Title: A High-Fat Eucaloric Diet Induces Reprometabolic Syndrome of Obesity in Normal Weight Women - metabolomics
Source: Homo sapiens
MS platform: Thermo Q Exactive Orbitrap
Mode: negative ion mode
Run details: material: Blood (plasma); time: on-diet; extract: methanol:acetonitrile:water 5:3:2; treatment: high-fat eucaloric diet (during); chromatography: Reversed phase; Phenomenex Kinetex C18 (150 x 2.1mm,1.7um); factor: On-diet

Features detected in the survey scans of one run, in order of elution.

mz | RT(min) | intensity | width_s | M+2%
138.030 | 0.58 | 1.1e5 | 5 | -
366.986 | 0.58 | 1.1e5 | 3 | -
175.839 | 0.58 | 1.0e5 | 2 | -
198.934 | 0.58 | 8.7e4 | 2 | -
168.831 | 0.58 | 8.6e4 | 2 | -
152.001 | 0.58 | 8.5e4 | 3 | -
189.040 | 0.58 | 7.6e4 | 2 | -
479.897 | 0.58 | 6.7e4 | 2 | -
383.974 | 0.58 | 6.6e4 | 2 | -
153.030 | 0.58 | 4.0e4 | 3 | -
157.862 | 0.58 | 4.2e5 | 3 | -
156.865 | 0.58 | 3.5e5 | 3 | -
176.836 | 0.58 | 3.3e5 | 2 | -
125.034 | 0.58 | 3.0e5 | 5 | -
130.050 | 0.58 | 2.5e5 | 2 | -
688.998 | 0.58 | 2.2e5 | 4 | -
151.873 | 0.58 | 2.2e5 | 3 | -
156.924 | 0.58 | 2.1e5 | 3 | -
165.040 | 0.58 | 1.9e5 | 3 | -
463.954 | 0.58 | 1.7e5 | 3 | -
181.000 | 0.58 | 1.7e5 | 2 | -
165.837 | 0.58 | 1.5e5 | 2 | -
129.029 | 0.58 | 1.5e5 | 5 | -
335.982 | 0.58 | 1.3e5 | 2 | -
725.978 | 0.58 | 1.2e5 | 3 | -
158.938 | 0.58 | 1.1e5 | 4 | -
173.842 | 0.58 | 1.0e5 | 2 | -
710.981 | 0.58 | 1.0e5 | 2 | -
139.025 | 0.58 | 1.0e5 | 2 | -
437.918 | 0.58 | 8.7e4 | 2 | -
189.087 | 0.58 | 8.1e4 | 3 | -
441.925 | 0.58 | 8.0e4 | 2 | -
405.960 | 0.58 | 7.6e4 | 1 | -
210.931 | 0.58 | 7.2e4 | 2 | -
122.974 | 0.58 | 6.0e4 | 2 | -
136.050 | 0.59 | 3.3e5 | 7 | -
166.012 | 0.59 | 3.3e5 | 2 | -
84.008 | 0.59 | 2.9e5 | 7 | -
91.002 | 0.59 | 2.9e5 | 2 | -
548.000 | 0.59 | 2.9e5 | 1 | -
199.010 | 0.59 | 2.3e5 | 1 | -
112.998 | 0.59 | 2.2e5 | 2 | -
137.873 | 0.59 | 2.0e5 | 2 | -
206.031 | 0.59 | 1.8e5 | 1 | -
148.051 | 0.59 | 1.5e5 | 4 | -
124.014 | 0.59 | 1.5e5 | 2 | -
96.019 | 0.59 | 9.1e4 | 2 | -
152.936 | 0.59 | 9.0e4 | 2 | -
112.014 | 0.59 | 9.0e4 | 2 | -
443.921 | 0.59 | 8.5e4 | 3 | -
150.887 | 0.59 | 6.3e4 | 2 | -
65.997 | 0.59 | 5.5e4 | 2 | -
140.009 | 0.59 | 5.3e4 | 2 | -
118.013 | 0.59 | 4.5e4 | 3 | -
69.008 | 0.59 | 3.7e5 | 3 | -
266.947 | 0.59 | 3.1e5 | 2 | -
201.025 | 0.59 | 3.1e5 | 2 | -
127.000 | 0.59 | 2.7e5 | 2 | -
98.965 | 0.59 | 2.6e5 | 2 | -
99.924 | 0.59 | 2.1e5 | 2 | -
187.009 | 0.59 | 1.8e5 | 1 | -
264.998 | 0.59 | 1.7e5 | 1 | -
234.976 | 0.59 | 1.6e5 | 2 | -
90.018 | 0.59 | 1.4e5 | 2 | -
169.863 | 0.59 | 1.3e5 | 1 | -
100.003 | 0.59 | 1.3e5 | 5 | -
76.987 | 0.59 | 1.2e5 | 8 | -
139.001 | 0.59 | 1.1e5 | 1 | -
139.050 | 0.59 | 8.7e4 | 4 | -
127.014 | 0.59 | 8.7e4 | 4 | -
138.889 | 0.59 | 7.9e4 | 3 | -
215.936 | 0.59 | 7.8e4 | 1 | -
236.971 | 0.59 | 7.8e4 | 1 | -
693.004 | 0.59 | 7.6e4 | 3 | -
119.024 | 0.59 | 6.8e4 | 5 | -
150.066 | 0.59 | 6.1e4 | 3 | -
118.040 | 0.59 | 6.0e4 | 3 | -
84.019 | 0.59 | 5.4e4 | 2 | -
220.960 | 0.59 | 5.4e4 | 1 | -
126.018 | 0.59 | 5.2e4 | 2 | -
80.024 | 0.59 | 5.0e4 | 2 | -
113.071 | 0.59 | 4.7e4 | 2 | -
138.066 | 0.59 | 4.7e4 | 1 | -
173.925 | 0.59 | 4.1e4 | 1 | -
122.024 | 0.59 | 3.7e4 | 3 | -
126.055 | 0.59 | 3.5e4 | 1 | -
135.970 | 0.60 | 4.2e5 | 1 | -
150.889 | 0.60 | 3.1e5 | 1 | -
112.984 | 0.60 | 3.0e5 | 1 | -
73.028 | 0.60 | 2.9e5 | 3 | -
177.033 | 0.60 | 2.5e5 | 1 | -
187.097 | 0.60 | 2.1e5 | 1 | -
181.036 | 0.60 | 2.1e5 | 1 | -
260.024 | 0.60 | 2.0e5 | 1 | -
73.969 | 0.60 | 1.8e5 | 1 | -
254.990 | 0.60 | 1.6e5 | 1 | -
118.898 | 0.60 | 1.5e5 | 2 | -
146.982 | 0.60 | 1.4e5 | 1 | -
143.070 | 0.60 | 1.3e5 | 3 | -
143.045 | 0.60 | 1.2e5 | 7 | -
213.879 | 0.60 | 1.1e5 | 2 | -
110.023 | 0.60 | 1.0e5 | 4 | -
142.050 | 0.60 | 9.8e4 | 3 | -
144.066 | 0.60 | 8.9e4 | 1 | -
84.989 | 0.60 | 8.6e4 | 2 | -
343.047 | 0.60 | 7.0e4 | 2 | -
318.016 | 0.60 | 6.8e4 | 5 | -
124.039 | 0.60 | 6.6e4 | 1 | -
133.049 | 0.60 | 6.1e4 | 1 | -
132.055 | 0.60 | 5.7e4 | 3 | -
111.055 | 0.60 | 5.4e4 | 2 | -
189.003 | 0.60 | 4.8e4 | 2 | -
104.024 | 0.60 | 4.6e4 | 2 | -
273.050 | 0.60 | 4.0e4 | 2 | -
110.043 | 0.60 | 3.8e4 | 2 | -
321.966 | 0.60 | 3.8e5 | 2 | -
181.050 | 0.60 | 2.3e5 | 1 | -
194.045 | 0.60 | 2.1e5 | 1 | -
323.964 | 0.60 | 1.2e5 | 2 | -
164.895 | 0.60 | 6.9e4 | 52 | -
630.992 | 0.60 | 6.6e4 | 2 | -
172.957 | 0.61 | 3.1e5 | 2 | -
194.905 | 0.61 | 1.7e5 | 2 | -
383.967 | 0.61 | 1.4e5 | 3 | -
260.999 | 0.61 | 1.2e5 | 2 | -
161.986 | 0.61 | 7.9e4 | 1 | -
244.998 | 0.61 | 7.0e4 | 2 | -
526.014 | 0.61 | 6.4e4 | 1 | -
100.984 | 0.61 | 5.6e4 | 1 | -
151.984 | 0.61 | 3.6e4 | 1 | -
302.993 | 0.61 | 2.8e4 | 3 | -
240.871 | 0.61 | 2.8e4 | 1 | -
150.022 | 0.62 | 6.2e4 | 2 | -
84.950 | 0.62 | 3.8e4 | 3 | -
195.905 | 0.62 | 2.8e4 | 1 | -
121.028 | 0.62 | 3.8e5 | 4 | -
181.965 | 0.62 | 1.3e5 | 1 | -
230.992 | 0.62 | 4.6e4 | 2 | -
291.013 | 0.62 | 1.9e4 | 2 | -
203.020 | 0.63 | 3.3e5 | 2 | -
167.043 | 0.63 | 2.7e5 | 3 | -
411.005 | 0.63 | 2.3e5 | 1 | -
243.039 | 0.63 | 1.9e5 | 2 | -
249.022 | 0.63 | 1.3e5 | 1 | -
241.999 | 0.63 | 1.1e5 | 8 | -
79.956 | 0.63 | 1.1e5 | 2 | -
205.017 | 0.63 | 9.1e4 | 2 | -
125.006 | 0.63 | 8.1e4 | 1 | -
274.141 | 0.63 | 5.8e4 | 3 | -
418.044 | 0.63 | 5.6e4 | 1 | -
287.994 | 0.63 | 4.2e4 | 8 | -
305.003 | 0.63 | 1.8e4 | 3 | -
313.113 | 0.63 | 3.0e5 | 2 | -
146.058 | 0.63 | 2.4e5 | 2 | -
120.011 | 0.63 | 1.8e5 | 2 | -
292.059 | 0.63 | 1.4e5 | 1 | -
213.049 | 0.63 | 8.9e4 | 3 | -
265.021 | 0.63 | 6.0e4 | 2 | -
206.010 | 0.63 | 4.3e4 | 2 | -
186.038 | 0.63 | 4.1e4 | 3 | -
125.003 | 0.63 | 4.1e4 | 2 | -
253.032 | 0.63 | 3.5e4 | 2 | -
430.064 | 0.63 | 3.1e4 | 2 | -
550.047 | 0.63 | 2.5e4 | 2 | -
130.050 | 0.64 | 3.1e5 | 2 | -
323.110 | 0.64 | 3.0e5 | 2 | -
269.088 | 0.64 | 2.1e5 | 2 | -
300.076 | 0.64 | 1.4e5 | 2 | -
310.115 | 0.64 | 1.3e5 | 2 | -
247.023 | 0.64 | 1.2e5 | 2 | -
355.136 | 0.64 | 9.1e4 | 2 | -
434.107 | 0.64 | 8.3e4 | 1 | -
344.075 | 0.64 | 7.0e4 | 2 | -
320.158 | 0.64 | 5.2e4 | 2 | -
275.018 | 0.64 | 4.6e4 | 2 | -
395.097 | 0.64 | 4.6e4 | 2 | -
287.086 | 0.64 | 3.5e4 | 2 | -
170.043 | 0.64 | 3.1e4 | 2 | -
156.027 | 0.64 | 2.7e4 | 2 | -
159.029 | 0.65 | 4.2e5 | 2 | -
117.018 | 0.65 | 3.6e5 | 2 | -
175.024 | 0.65 | 3.6e5 | 2 | -
95.012 | 0.65 | 3.3e5 | 2 | -
125.023 | 0.65 | 3.2e5 | 2 | -
223.046 | 0.65 | 3.0e5 | 2 | -
213.017 | 0.65 | 2.8e5 | 2 | -
193.035 | 0.65 | 2.0e5 | 2 | -
357.104 | 0.65 | 1.6e5 | 2 | -
237.061 | 0.65 | 1.5e5 | 2 | -
282.120 | 0.65 | 1.5e5 | 2 | -
83.012 | 0.65 | 1.5e5 | 2 | -
141.018 | 0.65 | 1.4e5 | 2 | -
299.098 | 0.65 | 1.3e5 | 2 | -
99.007 | 0.65 | 1.3e5 | 2 | -
204.981 | 0.65 | 1.3e5 | 2 | -
307.115 | 0.65 | 1.2e5 | 2 | -
222.062 | 0.65 | 1.2e5 | 2 | -
226.057 | 0.65 | 1.1e5 | 2 | -
271.068 | 0.65 | 1.0e5 | 2 | -
254.044 | 0.65 | 9.8e4 | 2 | -
